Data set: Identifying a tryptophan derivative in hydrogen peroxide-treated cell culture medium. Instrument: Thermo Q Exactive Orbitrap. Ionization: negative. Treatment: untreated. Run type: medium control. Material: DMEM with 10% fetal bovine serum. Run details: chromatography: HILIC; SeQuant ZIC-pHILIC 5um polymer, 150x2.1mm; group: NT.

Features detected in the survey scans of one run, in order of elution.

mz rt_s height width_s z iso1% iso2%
171.0055 636 1.3e6 15 1 3 -
89.9685 636 6.5e5 19 - - -
74.9390 636 5.9e5 21 - - -
248.9791 636 5.2e5 15 - - -
549.1761 636 4.0e5 11 1 19 35
144.9689 636 3.9e5 19 - - -
96.9857 636 3.6e5 13 - - -
125.9453 636 3.2e5 19 - - -
123.9482 636 2.9e5 19 - - -
195.9754 638 1.6e6 16 - - -
142.9719 638 1.2e6 19 - - -
140.9748 638 1.2e6 19 - - -
193.9784 638 1.1e6 17 - - -
197.9725 638 7.7e5 17 - - -
214.9741 638 3.9e5 8 1 7 35
129.0546 638 3.9e5 52 - - -
301.9825 638 3.8e5 13 - - -
303.9796 638 3.3e5 15 - - -
250.9762 638 3.0e5 16 - - -
256.0953 638 2.8e5 15 1 9 -
70.9449 639 4.0e6 21 - - -
72.9419 639 3.2e6 21 - - -
112.9844 639 2.8e6 30 1 2 -
87.9715 639 9.7e5 19 - - -
74.0235 639 2.7e5 5 - - -
96.9861 640 3.7e5 8 - - -
96.9686 642 3.0e7 40 1 0 39
308.1117 642 4.0e6 13 1 11 -
215.0887 642 4.0e5 13 1 7 37
118.0729 642 3.6e5 8 - - -
188.0688 642 3.1e5 13 - - -
145.0496 642 2.6e5 19 1 8 -
118.0498 644 3.5e7 11 1 4 1
123.0603 644 1.4e6 11 - - -
154.0267 644 1.2e6 10 1 3 29
74.0236 644 8.7e5 9 - - -
131.0339 644 6.0e5 23 1 6 -
344.0885 644 5.5e5 13 1 14 37
97.9720 644 2.9e5 22 - - -
282.0653 644 2.5e5 21 1 9 -
215.0321 646 5.4e7 22 1 7 35
117.0182 646 1.7e6 21 1 4 -
130.0611 646 8.5e5 13 - - -
128.0342 646 6.4e5 21 1 5 -
166.0380 646 3.8e5 11 - - -
172.8311 646 3.7e5 8 - - -
118.0733 646 3.5e5 11 - - -
194.0452 646 3.2e5 13 - - -
89.0233 647 4.7e6 62 1 3 -
75.0076 647 1.5e6 43 1 2 -
298.1144 647 6.1e5 9 1 9 -
96.9516 647 3.4e5 16 - - -
176.0088 647 3.0e5 9 - - -
306.1003 647 3.0e5 11 1 12 -
118.0269 647 2.8e5 11 - - -
319.0065 649 3.8e5 12 1 11 38
96.9861 649 2.7e5 7 - - -
170.8324 650 4.6e6 11 1 4 48
168.8353 650 2.9e6 11 - - -
174.8281 650 8.5e5 11 - - -
174.8265 650 4.3e5 12 1 14 69
132.8668 652 5.8e5 23 - - -
115.0390 653 4.4e5 38 - - -
134.8638 653 2.8e5 27 - - -
165.0183 655 1.2e7 13 1 8 1
121.0284 655 2.6e6 13 1 7 -
88.0393 655 1.4e6 20 1 3 3
89.0363 656 1.6e6 12 1 3 -
92.0464 656 2.9e5 10 - - -
154.0612 661 5.9e6 18 1 6 -
163.0725 661 2.9e6 16 - - -
236.0772 661 8.7e5 21 - - -
101.0233 661 6.2e5 13 1 4 -
359.1198 661 3.6e5 9 1 13 -
119.0339 661 3.1e5 14 - - -
100.9845 661 3.1e5 35 - - -
143.0340 661 2.8e5 13 1 8 -
179.0553 662 1.2e6 13 1 7 -
71.0127 662 8.8e5 13 1 2 -
266.0881 662 8.6e5 11 1 7 3
113.0233 662 8.0e5 13 1 5 -
334.1258 662 2.7e5 10 1 13 -
242.0515 663 4.4e5 14 1 6 -
82.9530 663 2.7e5 6 - - -
161.0446 665 8.4e5 12 1 5 -
367.1055 665 6.6e5 10 1 13 3
231.0619 665 3.3e5 10 1 7 10
232.0590 665 3.1e5 10 - - -
189.0528 665 2.9e5 10 1 8 13
188.0557 665 2.7e5 10 1 6 9
306.0767 666 3.8e6 12 1 10 13
326.1224 666 2.5e6 9 1 11 2
307.0737 668 5.0e6 12 1 9 4
107.0352 668 7.7e5 11 1 4 -
262.0699 668 3.2e5 11 1 11 -
109.0396 668 3.0e5 12 - - -
261.0728 668 2.9e5 11 1 11 20
146.0894 669 5.6e5 11 1 7 -
315.1072 669 4.0e5 11 1 12 -
128.0472 671 2.9e6 11 1 5 -
150.0776 671 1.7e6 12 - - -
145.0610 671 1.6e6 12 - - -
168.0400 671 9.1e5 12 1 5 -
146.0258 671 5.5e5 14 - - -
293.1253 671 5.1e5 8 1 12 -
146.0577 673 6.5e7 11 1 5 1
147.0549 673 3.7e5 11 1 7 47
293.0557 673 3.1e5 8 - - -
265.0830 674 4.4e5 11 - - -
271.0736 674 3.5e5 9 - - -
271.0041 674 3.1e5 9 - - -
432.0885 674 2.7e5 11 1 10 10
124.0063 676 3.3e7 12 1 2 4
249.0219 676 6.9e5 9 1 5 8
152.0013 676 2.6e5 11 - - -
286.0603 679 1.0e6 13 1 9 4
329.1249 679 5.0e5 11 1 12 -
145.0611 679 3.1e5 7 - - -
95.9790 679 2.5e5 14 - - -
110.9842 680 4.5e5 13 - - -
168.0420 680 2.5e5 5 - - -
151.0616 682 1.8e6 13 - - -
147.0090 682 5.3e5 6 1 6 -
146.0766 682 4.9e5 8 1 7 7
149.0548 682 4.4e5 12 - - -
146.0124 682 4.3e5 8 1 6 7
169.0240 682 4.3e5 12 1 5 -
168.0270 682 3.4e5 13 - - -
147.0419 683 6.4e7 13 1 5 1
146.0450 683 5.1e7 13 1 5 7
152.0587 683 3.7e6 13 - - -
129.0313 683 3.7e6 15 1 4 -
103.0520 683 3.7e6 13 1 4 -
128.0343 683 3.1e6 13 1 5 5
102.0549 683 3.0e6 13 1 3 5
330.1091 683 3.0e6 8 1 8 1
98.9657 683 3.7e5 46 - - -
329.1121 685 2.2e6 10 1 11 11
244.0589 687 2.9e7 14 1 6 1
96.9685 687 1.9e7 15 - - -
182.0580 687 1.4e7 15 1 5 1
78.9579 687 3.8e6 15 - - -
95.9607 687 1.8e6 15 - - -
152.0108 687 1.6e6 15 1 3 -
427.1256 687 1.6e6 11 1 10 2
168.0422 687 8.4e5 13 - - -
147.0744 687 6.1e5 12 - - -
167.0344 687 5.2e5 14 - - -
365.1251 687 5.1e5 11 1 9 -
218.0350 687 3.8e5 14 - - -
146.0137 687 3.6e5 15 - - -
147.0101 687 3.4e5 15 1 9 -
122.9842 689 2.0e6 15 1 2 1
280.0356 689 1.2e6 13 1 5 -
548.1922 689 3.6e5 11 1 14 -
175.0370 690 2.3e6 10 1 5 -
174.0400 690 1.9e6 11 1 5 7
123.9010 690 6.3e5 45 - - -
76.9689 692 2.8e5 218 - - -
130.0863 693 3.0e5 250 - - -
300.0490 693 2.9e5 15 1 9 -
89.0363 699 1.1e6 16 1 3 -
88.0393 699 9.6e5 16 1 3 3
136.0426 699 5.8e5 14 - - -
115.0026 699 3.9e5 16 - - -
133.0261 700 1.8e7 16 1 4 1
132.0291 700 1.5e7 16 1 4 5
137.0396 700 9.2e6 16 1 0 1
107.0352 700 1.1e6 13 1 4 -
92.0464 700 5.3e5 13 - - -
106.0399 702 3.2e6 13 1 4 1
109.0396 702 4.1e5 13 - - -
132.0556 702 3.2e5 13 1 6 -
145.0510 702 3.1e5 10 1 6 -
163.0617 702 2.6e5 12 - - -
214.0480 703 4.1e6 13 1 5 1
171.0055 705 4.1e6 15 1 3 1
74.0236 705 2.4e6 13 1 2 -
75.0206 706 3.3e5 12 - - -
116.0455 707 4.8e5 13 1 4 -
104.0342 709 8.1e6 13 1 3 1
105.0312 711 2.6e6 11 1 3 -
108.0413 711 8.9e5 8 - - -
278.0006 711 4.5e5 13 - - -
273.0381 713 1.5e6 11 1 6 2
324.0259 715 3.0e5 12 1 9 -
210.0279 716 2.0e6 13 1 3 1
607.0731 716 5.9e5 14 1 20 3
606.0762 716 4.7e5 14 - - -
258.0384 720 3.3e5 13 1 6 -
117.0182 722 3.1e6 13 1 4 1
129.0183 722 5.2e5 12 1 5 -
147.0289 724 4.5e6 12 1 5 1
341.1091 724 3.6e5 12 1 12 -
168.9899 726 5.2e5 15 1 2 -
363.9837 736 3.4e5 28 1 3 9
112.0393 737 3.3e6 20 1 5 -
190.0173 737 2.3e6 28 1 6 4
115.0430 737 9.4e5 17 1 3 -
194.0244 737 6.4e5 29 - - -
145.0133 747 6.2e6 14 1 5 1
101.0233 747 1.8e6 12 1 4 1
154.9465 751 2.9e5 35 - - -
166.0535 751 2.8e5 797 - - -
229.0116 751 2.6e5 25 1 5 -
172.9571 752 1.8e6 37 - - -
208.9341 753 2.7e5 39 - - -
235.9533 755 2.9e5 37 - - -
103.0026 757 3.7e5 14 1 3 -
333.0594 760 1.1e7 11 1 10 2
259.0224 760 5.7e5 16 1 6 -
236.9877 763 3.6e5 8 1 3 3
137.0265 770 1.3e6 12 - - -
133.0130 771 3.8e7 14 1 5 1
115.0026 771 2.8e6 12 1 4 1
309.0959 774 4.0e5 11 1 11 -
230.9909 774 3.6e5 12 1 5 -
308.0989 774 3.1e5 11 1 10 14
96.9684 775 1.3e7 55 1 0 1
78.9579 775 1.8e6 48 - - -
216.9280 775 3.0e5 73 - - -
106.0399 779 7.9e5 11 1 5 -
107.0352 779 2.6e5 10 - - -
168.9899 781 7.8e5 17 1 3 8
292.9236 785 6.5e5 24 - - -
334.8799 785 4.8e5 26 - - -
179.0553 786 6.2e6 14 1 6 1
194.9458 786 3.9e6 24 - - -
566.0458 786 2.3e6 10 1 13 3
254.9132 786 2.0e6 27 - - -
565.0488 786 1.7e6 12 - - -
176.9352 786 1.5e6 23 - - -
277.0329 788 1.3e6 12 1 6 2
236.9025 788 3.3e5 22 - - -
174.9461 789 1.3e6 65 - - -
314.8803 793 3.7e5 33 - - -
152.9854 796 2.9e5 12 - - -
190.0481 796 2.9e5 15 1 6 -
189.0510 797 2.7e5 15 - - -
106.0399 810 1.3e6 7 1 4 1
107.0352 810 4.4e5 7 1 4 -
176.0323 811 1.1e6 14 1 5 1
175.0352 811 8.8e5 14 1 5 6
259.0224 811 8.5e5 14 1 6 2
133.0262 811 5.5e5 14 1 4 2
132.0292 811 4.5e5 14 1 3 8
426.0780 814 2.8e5 14 1 8 8
252.9241 824 4.9e5 53 - - -
184.9850 824 2.5e5 20 - - -
270.9254 836 4.7e5 19 - - -
174.9367 838 5.5e5 16 - - -
194.9364 838 4.0e5 17 - - -
306.5651 846 4.7e5 12 2 31 -
612.1432 848 4.8e6 13 - - -
613.1408 848 4.3e6 12 1 25 6
305.5675 848 3.0e6 13 - - -
306.0663 848 2.6e6 12 1 2 -
611.1459 848 1.6e6 12 - - -
305.0688 848 1.0e6 13 - - -
621.1796 848 3.5e5 12 1 11 9
106.0399 855 7.4e5 43 - - -
166.9742 860 8.4e5 13 1 2 -
264.9424 861 1.0e6 10 1 3 3
270.9253 861 4.9e5 14 - - -
194.9360 863 4.8e5 18 - - -
88.9869 866 1.4e6 11 1 1 -
96.9411 871 4.4e5 7 - - -
96.9765 874 6.9e5 10 - - -
96.9419 874 6.5e5 6 - - -
96.9588 877 8.1e7 15 1 0 5
194.9267 877 3.4e7 15 1 0 9
118.9409 877 8.8e5 20 - - -
97.9583 877 5.7e5 15 - - -
195.9262 877 4.8e5 15 - - -
314.8771 877 2.7e5 15 - - -
254.8942 877 2.7e5 15 - - -
216.9089 878 1.3e6 22 - - -
176.9161 878 4.3e5 15 - - -
194.8768 881 2.6e5 16 - - -
173.0083 888 1.1e6 11 1 6 1
174.9366 888 1.0e6 41 - - -
129.0182 888 4.0e5 11 1 6 -
194.9359 888 3.8e5 12 - - -
216.9808 892 3.2e5 14 1 7 4
270.9254 893 6.5e5 30 - - -
174.9462 907 3.2e5 93 - - -
191.0191 921 2.9e6 67 1 7 2
386.0339 951 2.7e5 12 1 5 12
387.0309 951 2.6e5 12 1 5 9
106.0400 958 1.7e6 36 1 5 1
107.0352 958 6.2e5 36 1 4 -
194.9053 1011 4.5e5 85 - - -
116.9275 1053 3.6e5 85 - - -
106.0400 1062 5.4e5 15 1 5 -
116.9275 1089 6.0e5 22 - - -
194.9052 1090 6.5e5 22 - - -
106.0400 1107 5.2e5 14 1 5 -
112.9362 1109 1.3e6 11 - - -
145.0972 1136 2.4e6 24 1 6 -
153.1115 1137 3.5e5 25 - - -
154.9465 1140 2.5e5 428 - - -
172.9571 1154 1.6e6 438 - - -
235.9533 1159 2.9e5 398 - - -
131.0816 1195 3.2e5 26 1 5 -
173.1036 1197 2.8e6 26 1 6 -
183.1119 1199 1.4e6 26 - - -
106.0400 1235 7.0e5 14 1 5 1
106.0399 1285 3.9e5 37 1 5 1
90.9703 1321 9.1e5 564 - - -
106.0399 1383 3.4e5 39 - - -
94.9918 1435 1.0e6 208 - - -
156.9422 1449 3.6e5 93 - - -
106.0399 1458 8.1e5 14 - - -
162.9210 1458 5.7e5 8 - - -
228.8680 1458 4.0e5 10 - - -
100.9659 1458 3.6e5 10 - - -
102.9887 1464 3.5e5 48 - - -
188.8924 1464 3.3e5 36 - - -
229.9349 1466 1.8e6 43 - - -
202.9520 1466 1.7e6 43 - - -
145.9825 1466 1.3e6 47 - - -
613.8008 1466 8.4e5 36 - - -
162.9219 1466 7.7e5 15 - - -
228.8695 1466 6.5e5 23 - - -
652.8165 1466 4.8e5 32 - - -
100.9663 1466 4.7e5 35 - - -
683.8159 1466 4.3e5 34 - - -
508.8371 1466 3.7e5 39 - - -
335.3979 1466 3.2e5 34 - - -
719.7656 1466 2.9e5 29 - - -
421.3791 1466 2.6e5 32 - - -
140.9771 1468 4.7e6 55 - - -
96.9872 1468 2.5e6 51 - - -
526.8421 1468 1.6e6 31 1 10 -
230.9357 1468 1.1e6 43 - - -
163.9625 1468 8.8e5 48 - - -
663.8079 1468 5.2e5 27 - - -
643.7983 1468 4.8e5 31 - - -
334.9217 1468 4.5e5 42 - - -
387.8784 1468 4.1e5 32 - - -
354.8926 1468 4.0e5 28 - - -
294.8125 1468 3.6e5 31 - - -
707.7717 1468 3.6e5 28 - - -
696.7768 1468 3.1e5 23 - - -
705.7990 1468 2.9e5 27 - - -
826.7318 1468 2.9e5 33 - - -
442.8588 1468 2.7e5 33 - - -
732.0932 1471 4.6e5 23 - - -
641.8256 1471 3.8e5 34 - - -
685.7908 1471 2.8e5 29 - - -
474.3615 1471 2.8e5 31 2 52 -
855.7273 1471 2.8e5 27 - - -
334.7838 1471 2.7e5 40 - - -
772.2473 1471 2.7e5 28 2 68 -
268.9243 1473 1.6e7 42 1 3 2
526.8291 1473 1.2e6 31 1 10 -
493.8694 1473 8.3e5 34 - - -
599.8341 1473 6.1e5 33 - - -
184.9692 1473 6.1e5 38 - - -
666.2818 1473 4.4e5 21 2 60 -
535.8605 1473 4.0e5 31 - - -
379.3880 1473 3.8e5 30 - - -
156.9541 1473 3.6e5 28 - - -
886.7285 1473 3.2e5 31 - - -
632.8073 1473 3.1e5 33 - - -
661.8357 1473 3.0e5 19 - - -
767.4157 1473 3.0e5 27 - - -
716.7897 1473 2.9e5 28 - - -
400.8679 1475 6.6e7 37 1 4 -
294.9035 1475 5.7e7 41 1 3 1
334.8962 1475 4.6e7 41 1 3 9
100.9845 1475 4.1e7 53 1 1 -
188.9386 1475 3.9e7 48 - - -
347.8857 1475 3.5e7 36 - - -
367.8819 1475 2.7e7 36 1 5 -
144.9744 1475 2.3e7 37 1 3 1
166.9564 1475 2.0e7 53 - - -
440.8606 1475 1.6e7 39 1 5 2
506.8326 1475 1.3e7 36 1 6 -
612.7975 1475 1.2e7 34 - - -
184.9672 1475 1.2e7 56 - - -
272.9216 1475 8.2e6 43 1 4 -
206.9493 1475 8.0e6 47 - - -
378.8861 1475 6.9e6 36 1 5 -
484.8508 1475 6.8e6 36 - - -
312.9143 1475 5.5e6 41 - - -
824.7278 1475 5.5e6 31 1 10 -
389.8773 1475 5.2e6 34 - - -
546.8256 1475 5.2e6 36 1 6 3
356.9042 1475 4.4e6 41 - - -
314.9000 1475 4.0e6 36 1 5 -
431.8683 1475 3.4e6 34 1 7 -
440.8864 1475 3.4e6 41 - - -
718.7629 1475 3.0e6 32 - - -
462.8689 1475 2.8e6 34 1 9 -
453.8505 1475 2.5e6 31 - - -
665.7804 1475 2.3e6 28 1 11 -
100.0005 1475 2.3e6 29 - - -
420.8775 1475 2.1e6 32 1 11 -
473.8598 1475 1.9e6 34 1 8 -
